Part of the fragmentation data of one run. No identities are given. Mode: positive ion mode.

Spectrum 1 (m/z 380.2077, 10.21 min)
MZ	relative abundance %
357.194	100
378.297	50
339.181	46
189.003	22
185.010	20
174.989	20
341.174	15
359.189	15
213.041	12
181.047	10
337.171	10
199.026	8
130.999	8
167.036	8
340.183	8
380.210	8
203.017	8
198.997	7
216.042	6
213.018	6
173.011	6
167.009	6
145.018	5
355.194	5
170.972	5
144.997	5
298.003	5
183.020	5
246.088	5
147.008	5
169.011	5
190.008	5
197.060	5
159.011	4
179.030	4
337.148	4

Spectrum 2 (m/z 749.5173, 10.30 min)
MZ	relative abundance %
749.516	100
435.268	17
391.284	7
337.233	6
436.274	4
747.496	3
349.269	2
746.476	2
747.420	2
746.551	1
706.529	1
745.447	1
467.345	1
184.073	1
377.313	1
746.370	1
731.518	1
747.360	1
284.162	1
392.286	1
411.275	1
465.332	1
407.246	1
441.197	1
306.243	1
747.817	1
351.786	1
308.284	1
473.256	1
747.565	1
583.179	1
685.322	1
705.531	1
391.225	1
466.338	1
145.099	1

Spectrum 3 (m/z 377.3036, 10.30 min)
MZ	relative abundance %
377.300	100
357.189	63
339.184	39
354.201	36
185.007	25
203.021	20
179.144	19
199.022	18
181.053	13
375.323	13
140.986	13
188.998	12
225.038	10
253.075	9
174.988	8
269.103	8
357.357	8
153.022	8
169.014	7
241.043	7
202.066	7
195.061	7
145.017	6
227.048	6
337.163	6
169.073	6
241.076	6
142.028	6
167.065	6
130.992	6
204.008	6
205.052	6
256.075	6
301.136	6
223.093	5
242.076	5

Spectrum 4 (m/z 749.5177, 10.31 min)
MZ	relative abundance %
749.518	100
435.271	14
391.280	9
337.232	9
747.538	4
349.270	3
337.280	2
746.461	2
746.545	2
305.255	2
184.068	2
307.291	2
381.294	1
306.242	1
313.277	1
365.295	1
605.191	1
436.273	1
338.254	1
384.241	1
411.170	1
706.523	1
747.430	1
280.233	1
429.405	1
139.107	1
407.241	1
415.259	1
466.347	1
373.272	1
337.102	1
713.106	1
149.124	1
193.158	1
195.003	1
279.237	1

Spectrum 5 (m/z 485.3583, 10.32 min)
MZ	relative abundance %
483.346	100
485.358	94
482.367	9
339.216	9
482.328	8
313.277	7
442.373	5
102.054	4
453.309	4
467.342	4
483.270	4
314.281	4
405.341	4
175.114	4
217.048	4
483.203	4
218.206	4
148.998	3
323.269	3
391.924	3
451.145	3
193.084	3
266.255	3
381.930	3
468.315	3
469.872	3
474.815	3
232.077	3
447.004	3
144.080	3
336.273	3
340.217	3
425.103	3
450.288	3
471.304	3
179.107	3

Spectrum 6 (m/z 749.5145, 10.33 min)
MZ	relative abundance %
749.518	100
435.276	16
391.278	14
184.071	12
747.519	9
429.391	9
337.236	8
746.505	7
747.595	6
188.111	6
411.381	6
311.248	5
385.275	5
392.276	5
747.458	5
723.399	4
705.528	4
745.503	4
554.436	4
127.109	4
495.325	4
745.434	4
123.115	3
746.435	3
135.118	3
337.149	3
365.262	3
371.746	3
448.111	3
728.478	3
465.345	3
217.994	3
291.210	3
467.383	3
575.996	3
722.514	3

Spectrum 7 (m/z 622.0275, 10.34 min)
MZ	relative abundance %
622.028	100
619.363	20
619.465	17
618.477	17
619.407	14
620.435	11
175.136	9
336.186	8
620.521	8
539.997	7
600.464	7
334.237	6
233.170	6
620.487	6
601.455	6
393.970	5
185.948	5
477.990	5
335.253	5
602.479	5
348.250	5
245.163	5
618.430	5
269.941	4
197.075	4
357.193	4
359.194	4
145.068	4
340.764	4
363.225	4
140.065	4
157.013	4
199.041	4
221.116	4
619.211	4
329.748	4

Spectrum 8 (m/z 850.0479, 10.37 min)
MZ	relative abundance %
807.997	100
675.981	17
809.007	12
850.037	11
693.981	10
847.558	8
155.005	7
184.072	6
258.109	6
496.295	5
583.973	5
269.188	5
846.617	5
327.233	5
293.225	4
295.062	4
279.231	4
322.315	4
339.274	4
847.634	4
138.052	4
149.099	4
414.299	4
385.256	4
386.278	4
79.055	4
93.070	4
479.754	4
695.986	4
846.557	4
148.009	3
846.851	3
313.282	3
436.943	3
563.959	3
175.102	3

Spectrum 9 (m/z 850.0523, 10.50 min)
MZ	relative abundance %
808.003	100
850.049	46
809.008	16
848.511	15
675.988	14
807.908	12
385.278	10
563.962	10
846.518	10
184.079	7
300.294	7
313.272	7
264.271	6
846.579	6
191.109	6
528.497	6
177.053	5
148.005	5
415.289	5
656.973	5
847.554	5
847.608	5
177.151	5
482.003	4
171.125	4
568.183	4
119.083	4
156.139	4
212.915	4
413.285	4
503.257	4
693.987	4
187.012	4
239.129	4
451.941	4
465.367	4

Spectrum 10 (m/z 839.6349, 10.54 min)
MZ	relative abundance %
431.312	100
432.317	24
839.637	13
433.316	4
431.246	2
410.338	2
409.330	2
453.288	2
184.070	1
427.361	1
837.575	1

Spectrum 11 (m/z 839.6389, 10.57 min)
MZ	relative abundance %
431.312	100
432.315	23
839.632	19
184.074	7
433.318	5
836.548	4
822.564	4
835.591	4
837.565	4
409.340	3
137.059	3
555.332	2
427.354	2
826.577	2
205.182	2
485.434	2
824.574	2
434.312	2
738.399	2
428.349	2
621.888	2
836.598	2
430.991	2
479.350	2
798.450	2
836.058	2
122.101	2
254.117	2
468.294	2
181.050	2
244.186	2
265.192	2
339.288	2
473.328	2
501.226	2
431.209	2

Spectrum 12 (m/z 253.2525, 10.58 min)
MZ	relative abundance %
83.088	100
218.140	94
85.097	69
146.994	63
243.067	63
125.134	61
111.110	55
200.969	55
101.063	51
109.097	49
253.250	49
236.201	45
84.076	43
238.246	41
225.008	37
148.115	31

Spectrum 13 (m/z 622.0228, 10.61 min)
MZ	relative abundance %
622.030	100
619.477	35
618.479	24
620.490	19
620.430	17
348.250	15
619.410	12
600.472	11
619.370	9
540.004	9
253.220	8
157.126	8
620.365	8
267.236	7
334.245	7
352.253	6
619.887	6
322.213	6
267.945	6
366.262	6
159.119	6
351.962	5
573.358	5
605.399	5
349.255	5
415.975	5
393.978	5
133.101	5
165.126	5
289.938	5
409.339	5
545.252	5
323.278	5
603.548	5
241.096	4
444.464	4

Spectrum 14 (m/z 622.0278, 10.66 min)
MZ	relative abundance %
622.028	100
619.489	28
620.437	23
619.362	18
618.482	18
620.367	16
601.471	13
393.970	12
160.971	11
178.060	10
600.472	9
235.146	9
325.119	9
236.062	8
254.220	8
334.244	7
268.925	6
269.941	6
477.981	6
604.496	6
619.410	6
207.951	6
300.222	6
267.231	5
284.167	5
289.949	5
398.957	5
224.970	5
456.000	5
559.289	5
83.086	5
149.091	5
280.059	5
355.107	5
603.480	5
253.213	5

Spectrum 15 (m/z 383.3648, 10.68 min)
MZ	relative abundance %
383.370	100
147.115	29
109.102	24
189.165	23
247.244	21
352.208	17
338.353	17
135.118	16
334.824	16
229.192	14
93.064	14
273.259	14
353.359	14
125.097	13
137.061	13
143.088	13
175.175	13
355.659	13
127.038	13
143.130	13
208.199	13
361.815	13
282.220	12
365.315	12
175.915	12
289.132	12
121.096	11
281.143	11
313.145	11
95.080	11
133.102	11
201.172	11
244.217	11
257.216	11
358.193	11
378.734	11

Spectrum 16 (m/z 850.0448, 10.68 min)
MZ	relative abundance %
807.999	100
850.044	45
809.003	16
319.930	10
846.591	9
245.932	8
655.974	7
809.993	6
227.926	6
675.987	6
847.564	6
563.964	5
528.220	5
564.962	5
848.516	5
348.966	5
848.488	5
847.491	5
184.070	5
402.155	4
133.059	4
236.961	4
368.176	4
189.127	4
411.266	4
285.991	4
329.777	4
148.005	4
215.094	4
414.733	4
543.947	4
92.868	4
239.906	4
833.559	4
365.230	4
388.290	4

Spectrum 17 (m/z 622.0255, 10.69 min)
MZ	relative abundance %
622.029	100
619.369	25
619.481	24
618.471	22
620.419	15
620.474	14
600.469	13
348.248	10
475.988	10
620.359	9
540.003	8
558.017	8
619.408	8
371.964	7
619.319	7
247.930	7
279.234	7
619.737	6
133.063	6
293.104	6
586.365	6
170.988	6
410.302	6
584.470	6
143.106	5
253.217	5
287.940	5
393.957	5
465.123	5
215.148	5
240.095	5
334.237	5
561.495	5
589.357	5
605.509	5
604.243	5

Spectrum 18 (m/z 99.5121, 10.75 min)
MZ	relative abundance %
88.004	100
97.009	70
98.008	65
88.025	35
78.997	26

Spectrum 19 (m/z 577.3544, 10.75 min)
MZ	relative abundance %
577.348	100
352.247	52
334.242	41
558.447	12
575.470	12
252.271	9
383.370	8
556.450	7
101.071	7
395.366	7
209.116	6
124.003	6
559.447	6
575.398	6
145.046	6
403.337	6
396.380	5
560.361	5
87.048	5
111.125	5
264.125	5
335.232	5
574.454	5
177.052	5
261.227	5
208.121	5
311.278	5
490.332	5
211.107	5
419.739	5
146.107	4
273.193	4
375.306	4
474.378	4
97.022	4
133.104	4

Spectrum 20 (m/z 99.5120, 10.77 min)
MZ	relative abundance %
97.009	100
88.003	31
88.993	22
96.010	19
98.007	11

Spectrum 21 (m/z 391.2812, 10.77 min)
MZ	relative abundance %
391.281	100
236.985	11
281.029	8
353.197	8
95.085	7
363.311	7
389.134	7
322.743	7
371.189	6
275.255	6
185.135	6
333.166	6
178.967	5
249.077	5
279.020	5
188.963	5
211.144	5
247.124	5
291.181	5
311.150	5
383.345	5
203.013	5
342.220	5
123.114	5
177.165	5
182.054	5
260.113	4
149.022	4
303.108	4
161.093	4
176.968	4
375.151	4
120.116	4
278.010	4
213.020	4
363.244	4

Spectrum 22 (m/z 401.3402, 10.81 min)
MZ	relative abundance %
401.339	100
383.336	9
175.111	8
159.113	8
177.131	5
389.245	5
169.100	5
125.140	4
143.078	4
176.873	4
189.103	4
285.252	4
366.313	4
184.070	4
129.063	4
147.110	4
272.205	4
95.088	4
226.166	4
267.105	4
155.082	4
112.123	4
205.986	4
139.084	3
162.966	3
193.195	3
185.131	3
225.148	3
261.255	3
110.101	3
173.141	3
380.735	3
381.298	3
95.070	3
131.081	3
199.070	3

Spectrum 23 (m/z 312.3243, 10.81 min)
MZ	relative abundance %
312.327	100
310.309	29
279.163	9
243.031	5
241.948	5
269.027	5
222.079	5
241.146	5
212.001	5
214.873	5
248.238	5
139.987	5
183.137	5
305.075	5
268.301	4
161.136	4
252.881	4
269.293	4
167.088	4
129.092	4
155.104	4
182.164	4
274.061	4
97.099	3
194.060	3
116.969	3
163.120	3
213.170	3
102.085	3
273.255	3
161.120	3
310.183	3
95.086	2

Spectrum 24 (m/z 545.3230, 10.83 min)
MZ	relative abundance %
545.323	100
543.399	10
527.406	9
542.413	7
163.146	7
541.374	7
130.085	6
543.358	6
543.435	6
87.041	6
127.075	6
261.100	6
289.259	6
487.264	6
530.295	6
229.141	5
506.545	5
367.173	5
395.241	5
515.378	5
542.497	5
129.092	5
270.130	5
542.455	5
158.010	5
197.082	5
207.097	5
262.015	5
486.167	5
203.067	4
542.833	4
134.070	4
135.119	4
207.075	4
256.178	4
282.272	4

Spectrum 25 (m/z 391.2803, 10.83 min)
MZ	relative abundance %
391.283	100
185.105	9
157.108	8
176.976	8
193.052	7
196.115	7
220.038	6
133.100	6
182.973	6
335.025	6
191.094	6
340.191	6
389.199	6
389.249	6
249.161	5
389.363	5
254.138	5
142.075	5
344.790	5
354.199	5
197.199	4
279.050	4
99.086	4
107.085	4
167.031	4
275.076	4
145.097	4
369.657	4
256.181	3
261.181	3
291.996	3

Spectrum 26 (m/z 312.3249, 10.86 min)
MZ	relative abundance %
312.327	100
271.280	12
213.817	8
119.081	7
283.163	7
130.122	7
294.303	7
240.266	6
283.922	6
136.114	6
290.693	6
279.144	6
107.082	5
254.083	5
207.105	5
85.100	5
248.245	5
295.208	5
109.104	4
273.805	4
310.299	4
167.915	4
257.064	4
292.072	4
201.087	4
202.858	4
134.103	3
309.314	3
310.251	3

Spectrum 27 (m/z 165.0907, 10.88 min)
MZ	relative abundance %
165.089	100
119.086	22
162.959	11
121.063	10
124.075	10
120.079	8
125.090	8
123.067	8
145.960	7
148.088	6

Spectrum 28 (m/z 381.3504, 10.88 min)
MZ	relative abundance %
381.351	100
133.102	16
379.289	13
338.335	13
97.099	12
281.070	12
81.068	12
214.166	10
336.386	10
145.100	10
253.253	9
238.988	9
95.086	8
275.268	8
379.165	8
105.073	8
313.111	8
85.101	8
90.053	8
357.199	8
135.114	8
325.334	8
121.101	7
147.110	7
273.252	7
379.130	7
146.129	7
180.961	7
282.003	7
307.192	7
83.085	7
248.129	7
162.134	6
199.145	6
334.017	6
364.651	6

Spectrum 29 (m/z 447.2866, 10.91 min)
MZ	relative abundance %
447.286	100
165.090	47
427.355	36
428.359	26
429.371	9
445.333	9
205.120	7
203.103	5
188.045	5
166.098	4
445.233	4
183.041	4
427.295	3
164.083	3
97.096	3
419.370	3
176.081	3
188.107	3
231.136	3
121.099	3
203.150	3
175.108	2
177.091	2
302.232	2
206.126	2
173.116	2
318.125	2
366.978	2
205.190	2
303.970	2
346.285	2
436.287	2
135.116	2
149.094	2
190.080	2
246.159	2

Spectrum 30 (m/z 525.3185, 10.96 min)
MZ	relative abundance %
525.319	100
523.404	7
512.328	6
522.401	5
523.354	5
159.055	5
282.276	5
523.445	5
290.959	5
522.597	5
123.085	4
203.174	4
177.088	4
296.235	4
93.072	4
399.269	4
167.139	4
233.144	4
300.284	4
139.105	4
391.361	4
461.276	4
523.494	4
122.107	3
459.288	3
305.274	3
367.146	3
394.327	3
442.326	3
219.210	3
447.293	3
467.279	3
522.288	3
179.057	3
412.207	3
296.997	3

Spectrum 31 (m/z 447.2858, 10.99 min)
MZ	relative abundance %
447.289	100
165.091	10
445.365	8
445.228	6
228.136	5
188.042	4
137.095	4
183.038	3
295.121	3
428.361	3
445.334	3
139.076	3
155.009	3
163.110	3
337.205	3
217.049	3
305.234	3
391.231	2
187.124	2
205.044	2
429.379	2
149.982	2
360.346	2
313.221	2
345.315	2
400.825	2
247.171	2
382.258	2
135.971	2
166.092	2
189.047	2
190.047	2
285.254	2
444.392	2
203.023	2
230.010	2

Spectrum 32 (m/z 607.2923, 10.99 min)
MZ	relative abundance %
607.292	100
177.054	24
547.274	13
460.225	8
548.266	7
447.215	7
461.236	5
145.028	5
459.223	5
505.224	4
604.397	4
604.427	4
445.205	4
462.229	4
431.181	4
605.398	4
605.451	3
519.231	3
178.054	2
417.217	2
433.242	2
506.220	2
177.024	2
445.241	2
149.055	2
604.515	2
168.083	2
388.158	2
532.738	2
604.290	2
191.183	2
173.116	2
258.163	2
473.236	2
280.147	2
487.251	2

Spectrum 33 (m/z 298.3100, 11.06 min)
MZ	relative abundance %
298.312	100
136.178	5
257.217	5
166.050	4
172.165	4
211.993	4
89.062	4
258.274	4
252.946	3
248.982	3
85.097	3
243.205	3
256.259	2

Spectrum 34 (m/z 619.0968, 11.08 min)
MZ	relative abundance %
619.100	100
617.476	87
600.460	24
616.463	20
615.448	18
616.420	13
184.071	10
581.100	10
348.244	9
601.485	8
334.239	8
225.044	7
540.003	7
358.062	7
582.097	7
336.219	6
321.239	6
420.997	5
616.954	5
361.026	5
134.100	5
300.059	5
550.314	5
615.938	5
194.026	5
333.950	5
350.255	5
99.077	4
221.233	4
231.220	4
286.862	4
167.105	4
616.348	4
263.221	4
273.179	4
391.972	4

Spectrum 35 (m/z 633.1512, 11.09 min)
MZ	relative abundance %
633.151	100
373.100	17
371.105	12
357.065	11
301.059	7
355.070	6
631.466	6
223.070	5
224.065	5
372.102	5
631.399	5
630.485	4
358.080	4
448.124	4
225.051	4
359.024	3
374.093	3
447.130	3
299.060	3
630.422	3
227.043	3
226.044	2
87.042	2
165.048	2
286.006	2
538.528	2
631.206	2
281.052	2
293.198	2
446.115	2
149.129	2
617.407	2
340.221	2
320.130	2
630.121	2
175.151	2

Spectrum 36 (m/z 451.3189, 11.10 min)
MZ	relative abundance %
183.041	100
155.010	55
451.318	53
98.985	16
325.309	13
431.384	13
449.349	9
449.410	7
249.261	7
449.259	6
153.165	6
448.382	6
116.998	5
245.033	5
433.193	5
194.161	5
430.759	5
267.264	5
75.042	4
165.087	4
166.099	4
205.129	4
405.150	4
229.166	4
235.141	4
294.071	4
339.122	4
432.392	4
123.044	4
202.109	4
434.311	4
125.129	4
200.201	4
311.169	4
433.295	4
449.807	4

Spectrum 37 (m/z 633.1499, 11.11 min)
MZ	relative abundance %
633.152	100
372.103	10
371.098	9
357.072	9
373.099	9
223.062	7
355.073	7
285.004	5
447.117	5
301.065	5
299.057	5
225.048	4
374.103	4
358.065	4
286.012	3
227.039	3
177.052	3
167.058	3
630.428	3
631.422	3
297.081	3
631.462	3
359.034	3
356.078	3
207.024	3
109.098	3
376.861	2
269.121	2
91.057	2
538.514	2
203.126	2
226.035	2
300.061	2
356.048	2
360.033	2
445.108	2

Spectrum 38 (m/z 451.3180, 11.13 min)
MZ	relative abundance %
183.042	100
155.008	52
98.985	17
449.397	13
448.292	10
249.251	9
127.017	9
449.250	8
325.305	8
231.762	8
251.269	7
231.166	7
116.996	7
449.355	7
449.309	6
198.101	6
95.084	5
110.099	5
414.335	5
436.127	5
184.043	5
129.052	5
108.089	5
191.098	5
432.391	4
83.087	4
245.160	4
268.295	4
367.382	4
405.357	4
137.135	4
227.072	4
268.274	4
395.225	4
402.277	4
412.239	4

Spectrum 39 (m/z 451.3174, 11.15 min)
MZ	relative abundance %
183.040	100
155.008	55
451.319	20
98.984	14
449.348	11
123.041	11
97.101	8
307.300	7
431.389	7
449.293	6
448.388	5
184.047	5
449.233	4
220.112	4
228.096	4
325.314	4
449.384	4
367.192	4
234.156	4
98.104	4
135.113	4
210.096	4
149.128	3
429.229	3
231.138	3
267.187	3
139.155	3
163.126	3
214.929	3
283.094	3
259.157	3
280.117	3
432.396	3
449.782	3
137.130	3
157.013	3

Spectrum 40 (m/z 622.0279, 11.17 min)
MZ	relative abundance %
622.027	100
619.482	18
619.366	18
618.485	17
620.472	15
311.292	12
87.045	11
620.358	9
348.263	8
601.463	8
482.427	7
600.478	7
303.232	6
415.967	6
125.983	6
602.473	6
573.373	6
117.089	5
133.097	5
176.070	5
175.132	4
327.224	4
413.976	4
559.416	4
166.054	4
219.216	4
245.931	4
481.410	4
558.022	4
605.597	4
88.046	4
273.192	4
299.065	4
413.884	4
83.085	4
204.991	4

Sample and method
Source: Mus musculus
MS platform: maXis
Study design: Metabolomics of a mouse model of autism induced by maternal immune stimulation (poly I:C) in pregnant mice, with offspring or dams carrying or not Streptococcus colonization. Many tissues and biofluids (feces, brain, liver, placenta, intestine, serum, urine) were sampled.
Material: feces
Dataset: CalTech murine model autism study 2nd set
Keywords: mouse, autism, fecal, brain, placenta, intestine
